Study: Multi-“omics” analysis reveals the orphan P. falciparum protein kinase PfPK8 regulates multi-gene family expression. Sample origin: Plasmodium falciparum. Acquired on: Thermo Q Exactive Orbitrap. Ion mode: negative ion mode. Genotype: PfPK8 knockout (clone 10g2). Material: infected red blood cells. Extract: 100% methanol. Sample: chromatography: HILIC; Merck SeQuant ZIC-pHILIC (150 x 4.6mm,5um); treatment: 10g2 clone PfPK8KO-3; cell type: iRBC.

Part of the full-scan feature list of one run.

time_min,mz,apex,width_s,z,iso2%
3.94,277.217,1.8e6,16,1,7
3.94,303.233,1.7e6,15,-,-
3.94,327.254,7.4e5,13,-,-
3.96,255.233,8.5e7,15,1,2
3.96,483.273,2.5e6,12,1,-
3.96,253.218,1.5e6,13,1,-
3.96,297.244,1.0e6,12,1,-
3.96,301.238,8.4e5,12,-,-
3.96,299.026,6.4e5,27,1,-
3.96,301.217,5.7e5,15,-,-
3.97,315.058,1.3e6,31,-,-
3.97,389.077,1.2e6,26,1,-
3.97,224.028,1.2e6,41,-,-
3.97,267.233,7.5e5,15,1,-
3.97,463.095,5.4e5,22,-,-
3.99,297.047,1.2e7,37,1,-
3.99,371.066,5.9e6,28,1,17
3.99,313.079,2.9e6,32,1,-
3.99,255.255,1.2e6,7,-,-
3.99,283.290,9.3e5,15,-,-
3.99,241.039,6.4e5,28,-,-
3.99,285.207,5.9e5,9,1,-
4.00,241.217,1.8e6,13,1,-
4.00,269.212,9.7e5,9,1,-
4.00,271.192,9.6e5,11,1,-
4.02,228.205,9.3e5,14,-,-
4.02,255.197,7.1e5,16,-,-
4.02,299.259,5.5e5,12,-,-
4.05,213.186,5.6e5,10,-,-
4.06,816.540,1.2e6,23,1,-
4.06,257.176,1.2e6,11,1,-
4.06,842.556,1.0e6,21,-,-
4.06,868.571,6.4e5,26,1,-
4.06,661.505,6.2e5,26,-,-
4.06,845.575,5.7e5,39,-,-
4.08,738.508,1.5e6,32,-,-
4.08,764.521,1.4e6,31,1,-
4.08,663.521,1.3e6,30,1,-
4.08,736.492,8.4e5,27,1,-
4.08,666.540,6.5e5,31,-,-
4.08,840.540,5.4e5,18,1,-
4.09,637.505,1.8e6,33,1,-
4.11,199.170,2.1e6,11,1,-
4.11,639.520,1.3e6,30,1,-
4.11,283.297,7.0e5,5,-,-
4.13,243.160,1.5e6,10,1,-
4.13,241.181,6.1e5,10,-,-
4.13,285.171,5.5e5,10,-,-
4.17,239.060,6.2e6,41,-,-
4.17,821.575,4.5e6,53,1,-
4.17,714.508,2.1e6,41,1,-
4.17,742.539,2.1e6,46,1,-
4.17,792.542,2.1e6,37,1,-
4.17,740.524,2.0e6,38,-,-
4.17,712.492,1.9e6,36,-,-
4.17,819.559,1.6e6,31,-,-
4.17,665.536,1.4e6,31,-,-
4.17,844.571,1.3e6,31,-,-
4.17,847.590,1.0e6,44,-,-
4.17,806.554,7.9e5,34,1,-
4.17,667.551,7.8e5,31,1,-
4.17,804.581,6.9e5,26,-,-
4.17,834.593,6.7e5,33,-,-
4.17,767.542,6.4e5,29,-,-
4.17,253.075,6.3e5,15,1,-
4.17,185.155,6.1e5,11,-,-
4.17,843.559,5.9e5,22,-,-
4.20,241.056,6.7e5,38,-,-
4.20,227.165,5.5e5,11,1,-
4.22,820.571,9.7e6,50,-,-
4.22,818.555,3.1e6,29,-,-
4.22,794.555,2.4e6,49,1,14
4.22,848.602,2.3e6,59,1,-
4.22,717.527,2.0e6,45,-,-
4.22,846.586,2.0e6,49,-,-
4.22,229.145,1.9e6,9,1,-
4.22,766.536,1.5e6,42,-,-
4.22,713.495,8.1e5,45,-,-
4.22,688.490,6.1e5,41,1,-
4.23,403.307,2.4e6,29,1,-
4.23,375.275,2.0e6,28,1,-
4.23,171.139,1.8e6,10,1,-
4.23,240.060,1.1e6,40,-,-
4.23,741.527,9.0e5,35,-,-
4.28,524.299,5.7e5,15,1,-
4.29,599.320,1.8e6,15,1,-
4.29,213.150,8.1e5,11,1,-
4.29,597.305,6.2e5,14,-,-
4.32,215.129,2.1e6,9,1,-
4.32,257.139,6.2e5,12,-,-
4.34,157.123,4.6e6,10,1,-
4.40,205.160,8.9e5,55,1,-
4.44,199.134,6.4e5,10,1,-
4.49,201.113,2.0e6,10,1,-
4.49,143.108,1.7e6,12,1,-
4.55,763.564,5.5e5,36,-,-
4.65,285.207,5.8e5,10,-,-
4.68,187.098,2.3e6,7,1,-
4.68,185.118,5.6e5,10,1,-
4.71,242.176,1.2e6,8,-,-
4.72,129.092,8.3e5,10,1,-
4.77,171.103,1.0e6,7,1,-
4.77,271.192,8.0e5,6,1,-
4.77,215.093,6.8e5,6,-,-
4.77,452.280,5.5e5,9,1,-
4.79,173.082,2.2e6,6,1,-
4.79,316.657,1.6e6,6,2,-
4.79,257.176,7.8e5,6,1,-
4.79,313.119,6.7e5,6,1,-
4.80,185.106,3.8e6,6,2,-
4.80,677.497,2.7e6,6,1,9
4.80,634.321,2.6e6,6,1,11
4.80,739.499,2.2e6,6,-,-
4.80,236.614,1.9e6,6,2,-
4.80,370.235,1.2e6,6,-,-
4.80,547.734,1.2e6,6,2,-
4.80,115.076,1.1e6,6,-,-
4.80,159.066,1.1e6,6,-,-
4.80,364.820,8.9e5,5,3,-
4.80,298.190,8.0e5,5,2,-
4.80,454.231,7.5e5,6,-,-
4.80,498.257,7.1e5,6,1,-
4.80,391.209,7.1e5,6,1,-
4.80,229.144,7.1e5,6,-,-
4.80,157.087,6.3e5,6,-,-
4.80,201.077,5.7e5,6,-,-
4.80,229.156,5.7e5,6,-,-
4.82,528.268,8.8e6,6,1,6
4.82,371.219,6.9e6,6,1,3
4.82,451.329,5.6e6,6,1,4
4.82,474.236,4.2e6,6,1,5
4.82,487.306,3.7e6,6,1,35
4.82,513.330,2.8e6,6,-,-
4.82,514.328,1.7e6,7,1,-
4.82,713.475,9.3e5,5,-,-
4.82,468.247,8.4e5,6,1,-
4.82,243.160,7.2e5,6,-,-
4.82,129.056,6.3e5,30,-,-
4.82,101.061,6.1e5,10,-,-
4.82,215.129,5.2e5,6,-,-
4.83,127.040,5.7e5,34,-,-
4.89,257.151,6.7e5,18,1,-
5.41,109.004,1.1e6,37,-,-
5.83,109.004,9.2e5,15,-,-
5.86,382.173,6.1e5,57,-,-
5.97,114.936,6.8e5,16,-,-
6.08,109.004,1.1e6,14,-,-
6.25,109.004,1.0e6,6,-,-
6.31,109.004,1.1e6,4,-,-
6.42,415.183,5.8e5,63,1,-
6.89,784.514,5.3e5,65,1,-
7.27,836.540,9.9e5,83,-,-
7.29,109.004,1.6e6,68,-,-
7.33,862.553,5.5e5,83,-,-
7.43,786.529,1.6e6,68,1,-
7.43,835.534,1.5e6,76,-,-
7.43,861.550,1.2e6,83,-,-
7.44,788.545,5.5e6,67,1,14
7.44,716.524,4.6e6,124,-,-
7.44,863.566,4.5e6,73,1,15
7.44,744.555,3.4e6,100,1,-
7.44,760.514,1.1e6,62,1,-
7.44,718.531,5.4e5,115,-,-
7.51,109.004,1.7e6,4,-,-
7.55,114.936,1.5e6,60,-,-
7.59,393.769,1.8e6,36,-,-
7.59,109.004,1.8e6,7,1,-
7.65,873.671,1.0e6,15,1,-
7.65,394.270,9.6e5,34,2,-
7.65,293.176,8.8e5,58,-,-
7.65,875.685,7.2e5,17,1,18
7.66,129.092,1.7e6,20,-,-
7.66,149.995,6.9e5,77,1,-
7.68,151.015,2.3e6,99,1,-
7.68,109.004,2.1e6,11,-,-
7.69,114.936,1.9e6,15,1,52
7.71,227.202,5.2e6,56,1,2
7.71,193.051,1.1e6,13,1,-
7.71,213.161,8.4e5,21,1,-
7.71,143.108,7.4e5,26,1,-
7.71,154.087,6.7e5,12,-,-
7.71,221.082,6.3e5,25,-,-
7.73,763.561,2.3e6,8,1,15
7.73,171.103,1.0e6,10,-,-
7.74,241.156,1.5e6,9,1,-
7.76,115.076,6.5e6,7,1,-
7.76,242.176,6.9e5,5,-,-
7.76,199.098,5.6e5,8,1,-
7.76,439.329,5.3e5,7,-,-
7.77,385.234,2.1e7,6,1,3
7.77,353.049,1.4e7,5,1,3
7.77,599.320,1.2e7,5,1,6
7.77,237.125,2.7e6,8,1,-
7.77,159.066,2.6e6,5,1,-
7.77,214.145,2.4e6,5,1,-
7.77,524.300,2.2e6,5,1,-
7.77,571.289,1.4e6,5,1,-
7.77,597.305,1.2e6,5,1,-
7.77,157.051,1.0e6,5,-,-
7.77,527.346,9.9e5,5,-,-
